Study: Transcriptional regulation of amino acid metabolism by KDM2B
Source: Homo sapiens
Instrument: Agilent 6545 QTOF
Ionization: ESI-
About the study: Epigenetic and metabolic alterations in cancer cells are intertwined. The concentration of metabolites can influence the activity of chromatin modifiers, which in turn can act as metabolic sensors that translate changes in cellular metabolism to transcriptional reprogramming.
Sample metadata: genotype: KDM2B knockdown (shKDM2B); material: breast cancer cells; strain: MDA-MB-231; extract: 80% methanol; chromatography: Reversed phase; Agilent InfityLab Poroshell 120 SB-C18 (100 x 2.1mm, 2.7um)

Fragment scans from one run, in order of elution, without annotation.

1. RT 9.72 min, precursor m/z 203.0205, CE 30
strong (>30%): 158.011 157.015
medium (5-30%): 130.016 129.020 182.987
weak (<5%): 131.012 174.022 160.027 173.027

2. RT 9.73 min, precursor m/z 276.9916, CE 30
strong (>30%): 192.990 131.012 145.028 130.016
medium (5-30%): 233.042 212.996 232.047 144.031 216.990 236.997 259.039 146.011
weak (<5%): 258.041 244.029 193.993 219.027 147.008 212.006 222.991 183.004 126.992

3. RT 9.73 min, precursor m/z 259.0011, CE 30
strong (>30%): 129.020 130.016 174.997 154.992
medium (5-30%): 216.038 217.032 146.937 128.023 242.035 195.004 131.012 218.987 241.038 198.998 102.947 239.013 170.988
weak (<5%): 243.175 60.087 244.983 215.042 72.943

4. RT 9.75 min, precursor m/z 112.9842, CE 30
strong (>30%): 68.994
medium (5-30%): 112.985

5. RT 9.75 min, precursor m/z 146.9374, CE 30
strong (>30%): 102.947 108.489

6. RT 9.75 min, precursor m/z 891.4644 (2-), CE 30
strong (>30%): 501.203 789.442 170.057
medium (5-30%): 593.352 471.192 502.205 790.434 196.073 228.171 819.453 153.029 427.202 399.233 439.198 1321.651 414.168 594.354 457.213 801.447 536.289 820.456
weak (<5%): 747.418

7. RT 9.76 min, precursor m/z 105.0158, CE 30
strong (>30%): 56.484 87.813 78.232

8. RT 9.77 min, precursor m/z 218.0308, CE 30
strong (>30%): 218.031
medium (5-30%): 87.005
weak (<5%): 173.025 172.027 86.008 200.019 198.998 131.012 112.984 201.016 178.993 144.031 71.103 130.015 145.028 155.012

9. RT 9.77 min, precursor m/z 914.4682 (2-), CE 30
strong (>30%): 501.203 789.445 170.057
medium (5-30%): 502.206 790.429 593.352 471.184 399.233 819.454 1321.659 153.030 196.073 228.171 439.199 457.213 414.167 594.354 427.202 1322.662 960.502 820.457 519.214

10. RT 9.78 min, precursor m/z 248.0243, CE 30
strong (>30%): 218.031 174.024 202.017 219.027 203.015 112.984 176.997 175.020 131.012
medium (5-30%): 217.033 130.015 115.019 68.994 173.027 188.997 220.029 228.990 209.005 206.987 201.021 92.994 182.986

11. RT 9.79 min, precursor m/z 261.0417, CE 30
strong (>30%): 130.017 131.012
medium (5-30%): 218.031 129.020 217.035 261.043 243.031 244.029
weak (<5%): 219.026 216.038

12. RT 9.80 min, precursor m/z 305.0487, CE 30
strong (>30%): 174.024 287.040 175.019 173.027 288.033
medium (5-30%): 262.039 181.008 243.030 130.017 201.013 220.983 131.012 154.991 261.044 286.041 244.029 244.983 192.990 71.923
weak (<5%): 224.997 264.988 305.050

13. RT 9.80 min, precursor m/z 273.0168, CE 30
strong (>30%): 169.007 232.982 189.014 212.999
medium (5-30%): 130.017 166.992 252.990 143.035 92.995 192.990 180.988 209.002 191.097 129.020 149.001 128.022 85.069 91.063

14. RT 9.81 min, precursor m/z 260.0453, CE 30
strong (>30%): 130.015 129.020
medium (5-30%): 131.012 217.033 243.031 216.038 218.031 260.047 242.034 154.992 128.024
weak (<5%): 174.997

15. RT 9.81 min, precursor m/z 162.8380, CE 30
strong (>30%): 162.838
medium (5-30%): 118.992 142.991
weak (<5%): 92.995

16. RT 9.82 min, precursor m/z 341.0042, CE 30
strong (>30%): 216.990 236.997
medium (5-30%): 257.003 280.984 232.982 180.988
weak (<5%): 217.991 138.830 183.035 136.088

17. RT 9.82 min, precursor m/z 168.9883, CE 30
strong (>30%): 168.989
medium (5-30%): 72.947 164.202

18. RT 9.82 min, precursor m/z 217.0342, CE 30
strong (>30%): 217.033
medium (5-30%): 86.008 87.005
weak (<5%): 200.019 172.027 199.022 197.003 152.996 131.012 176.997 144.031 85.012 133.009

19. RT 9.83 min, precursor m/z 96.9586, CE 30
strong (>30%): 96.958 78.957
weak (<5%): 79.956

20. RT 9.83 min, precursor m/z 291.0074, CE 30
strong (>30%): 186.997 207.004
medium (5-30%): 130.016 131.012 166.992 230.988 145.027 210.982 218.031 188.000 227.011 243.031 244.029 270.980
weak (<5%): 129.020 262.039 245.027 281.978 201.987

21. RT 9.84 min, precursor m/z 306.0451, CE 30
strong (>30%): 175.019 174.024 288.033
medium (5-30%): 287.039 131.012 289.033 262.038 173.027 130.017 244.029 263.035 181.008 220.986 229.135 201.013 243.031 154.991
weak (<5%): 261.040 245.023 192.987 218.031 178.995

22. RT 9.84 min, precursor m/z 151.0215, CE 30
strong (>30%): 105.016
medium (5-30%): 104.020 131.012 122.951

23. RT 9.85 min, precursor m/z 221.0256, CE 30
strong (>30%): 175.019 185.874
medium (5-30%): 174.022 137.001 103.919 154.991 131.012 71.074 89.004 176.018 180.992 115.919 157.008 200.997 177.844 87.924 191.017 192.990 99.924 184.878

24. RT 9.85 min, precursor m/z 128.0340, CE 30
strong (>30%): 128.034 71.959 102.819 100.806 57.340 64.044 59.202 64.231

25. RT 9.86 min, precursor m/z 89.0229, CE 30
strong (>30%): 89.023
weak (<5%): 59.012 71.012 64.883 52.901

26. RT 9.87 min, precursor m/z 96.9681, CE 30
strong (>30%): 78.957
medium (5-30%): 79.956

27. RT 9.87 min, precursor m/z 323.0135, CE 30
strong (>30%): 198.998 219.005
medium (5-30%): 239.013 262.995 242.988 70.890 214.991 282.982 192.990 78.957 254.990 142.031 220.983 178.993 130.991 226.826 127.826 81.095 265.177

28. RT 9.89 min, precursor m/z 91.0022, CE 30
strong (>30%): 72.149 81.064

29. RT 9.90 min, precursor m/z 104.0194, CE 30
strong (>30%): 72.094 81.843 60.750 66.885 77.342 54.687 70.720 83.283 90.584 74.203 51.481 83.024

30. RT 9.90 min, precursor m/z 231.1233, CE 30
strong (>30%): 171.102 231.125 169.122
medium (5-30%): 59.013 213.113 210.999 190.991 182.985 187.871 115.919 99.924 116.995 118.991 151.111 172.105 101.004 185.117 130.991 142.991 144.922
weak (<5%): 218.925 147.005
